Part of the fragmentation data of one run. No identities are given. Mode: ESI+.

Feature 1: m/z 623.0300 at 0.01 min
- 623.032 / 100
- 539.997 / 69
- 558.018 / 47
- 455.985 / 31

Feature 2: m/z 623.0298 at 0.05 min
- 623.030 / 100
- 540.004 / 61
- 477.982 / 31
- 475.995 / 25
- 393.967 / 25
- 558.014 / 19

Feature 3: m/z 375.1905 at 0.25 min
- 158.089 / 100
- 116.088 / 31
- 116.052 / 24
- 83.039 / 17
- 98.082 / 13
- 186.117 / 11
- 191.040 / 8
- 159.094 / 7
- 181.062 / 4
- 88.062 / 4
- 143.094 / 4

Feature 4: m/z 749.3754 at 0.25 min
- 591.309 / 100
- 749.373 / 66
- 592.312 / 43
- 158.089 / 31
- 116.088 / 22
- 573.304 / 19
- 574.291 / 8
- 593.320 / 8
- 434.225 / 7
- 516.079 / 5
- 129.078 / 4
- 116.052 / 4
- 127.055 / 4
- 479.058 / 4

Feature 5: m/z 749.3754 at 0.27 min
- 591.309 / 100
- 749.375 / 87
- 592.313 / 29
- 158.090 / 26
- 573.300 / 17
- 116.089 / 10
- 574.299 / 8
- 593.315 / 7
- 434.227 / 5
- 83.038 / 4
- 398.212 / 3
- 159.096 / 2
- 235.999 / 2

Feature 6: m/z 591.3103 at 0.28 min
- 158.089 / 100
- 591.310 / 99
- 116.088 / 33
- 573.301 / 19
- 398.216 / 12
- 116.052 / 12
- 434.230 / 11
- 191.038 / 8
- 98.083 / 8
- 416.218 / 6
- 159.095 / 6
- 168.105 / 5
- 399.220 / 5
- 210.011 / 5

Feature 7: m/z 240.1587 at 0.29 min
- 148.077 / 100
- 121.067 / 95
- 130.067 / 70
- 133.055 / 67
- 91.057 / 45
- 120.083 / 35
- 103.058 / 29
- 93.072 / 28
- 122.070 / 15
- 117.060 / 14
- 118.068 / 13
- 106.072 / 12
- 134.059 / 12
- 131.068 / 11

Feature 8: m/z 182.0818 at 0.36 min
- 91.058 / 100
- 107.052 / 36
- 119.054 / 15
- 92.061 / 13
- 95.054 / 13
- 123.047 / 10
- 118.064 / 9
- 117.059 / 7
- 94.045 / 6
- 77.043 / 6
- 109.066 / 6
- 136.079 / 5
- 120.052 / 4

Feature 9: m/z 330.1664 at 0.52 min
- 120.083 / 100
- 166.088 / 18
- 103.059 / 12
- 121.085 / 8
- 149.059 / 7
- 215.138 / 4
- 84.084 / 3
- 110.071 / 3
- 167.089 / 2
- 129.102 / 2
- 268.135 / 2
- 131.051 / 2

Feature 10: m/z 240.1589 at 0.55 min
- 148.077 / 100
- 121.067 / 84
- 133.055 / 58
- 130.067 / 56
- 91.058 / 41
- 120.083 / 36
- 103.057 / 36
- 93.073 / 26
- 131.051 / 14
- 117.060 / 14
- 149.081 / 13
- 135.067 / 11
- 134.058 / 10
- 118.067 / 9

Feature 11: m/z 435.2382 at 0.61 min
- 188.071 / 100
- 203.103 / 72
- 231.098 / 47
- 244.167 / 39
- 173.092 / 19
- 136.078 / 19
- 325.187 / 18
- 205.097 / 18
- 201.124 / 16
- 358.208 / 15
- 197.127 / 14
- 189.076 / 13
- 215.140 / 13
- 140.072 / 13

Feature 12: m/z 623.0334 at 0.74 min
- 623.027 / 100
- 540.009 / 75
- 558.010 / 30
- 455.986 / 25
- 477.986 / 25
- 540.996 / 23
- 243.137 / 23

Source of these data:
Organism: Homo sapiens
MS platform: maXis
This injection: material: sputum; extract: ethyl acetate and methanol; clinical group: cystic fibrosis; method: Bruker maXis Impact II, C18 reversed-phase LC-MS/MS
Title: Longitudinal CF Sputum Samples
Keywords: Cystic Fibrosis
MassIVE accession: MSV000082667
